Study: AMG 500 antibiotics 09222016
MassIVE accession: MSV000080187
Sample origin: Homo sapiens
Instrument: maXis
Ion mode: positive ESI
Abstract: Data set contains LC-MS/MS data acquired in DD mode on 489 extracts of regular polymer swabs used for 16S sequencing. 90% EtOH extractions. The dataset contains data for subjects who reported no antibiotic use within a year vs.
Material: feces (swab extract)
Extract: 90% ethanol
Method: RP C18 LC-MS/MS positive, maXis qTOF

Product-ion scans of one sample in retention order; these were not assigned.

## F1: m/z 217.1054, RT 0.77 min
88.953 7
111.057 7
151.945 8
153.932 7
173.076 12
175.193 6
192.953 5
199.107 8
217.105 100

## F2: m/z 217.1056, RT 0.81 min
81.031 4
125.987 7
129.051 5
133.928 14
141.960 5
173.083 24
175.962 6
176.988 8
207.152 7
217.106 100

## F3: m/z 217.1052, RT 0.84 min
79.054 10
113.962 5
116.973 3
131.974 5
132.992 4
133.935 4
147.964 2
148.913 5
151.935 6
155.076 5
163.979 6
173.082 15
175.976 4
213.045 7
215.081 4
217.103 100

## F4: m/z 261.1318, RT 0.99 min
154.923 7
169.934 6
180.099 6
182.123 8
188.037 3
203.022 7
214.932 8
236.898 7
241.915 4
243.891 5
251.084 6
259.117 6
261.131 100

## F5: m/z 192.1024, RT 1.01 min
85.091 4
85.119 10
127.965 10
149.084 18
152.022 15
157.981 13
167.960 12
167.999 10
169.121 6
174.057 9
175.088 11
179.923 12
185.949 10
192.105 100

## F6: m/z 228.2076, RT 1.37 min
90.936 20
105.907 15
108.090 12
114.969 25
117.982 6
118.941 13
136.954 27
142.965 29
146.960 51
154.959 17
163.944 7
169.082 17
178.997 11
181.949 67
183.151 23
186.957 100
196.949 12
203.943 11
203.980 11
204.967 45
205.969 11
216.965 8
217.021 16

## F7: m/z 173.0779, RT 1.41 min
97.993 19
109.915 14
133.971 16
136.071 18
136.920 9
138.126 12
145.076 100
148.980 12
149.031 35
150.015 26
152.149 13
158.188 12
167.010 17
169.005 18
173.079 88

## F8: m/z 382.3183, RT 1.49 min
156.139 30
183.149 100
184.154 15

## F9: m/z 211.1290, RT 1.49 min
149.024 100
149.055 13
154.051 9
168.954 11
169.090 22
192.064 10
194.124 17
211.132 17

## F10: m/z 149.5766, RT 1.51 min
107.948 100
138.067 60

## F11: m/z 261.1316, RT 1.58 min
100.987 5
144.064 13
156.141 14
190.069 11
196.921 11
204.958 13
214.928 12
237.943 15
244.930 14
252.952 8
259.111 7
261.131 100

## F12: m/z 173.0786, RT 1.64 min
84.959 25
90.902 6
117.944 9
122.021 30
125.980 5
132.930 23
145.079 20
149.939 11
150.014 27
155.979 29
160.026 12
173.081 100
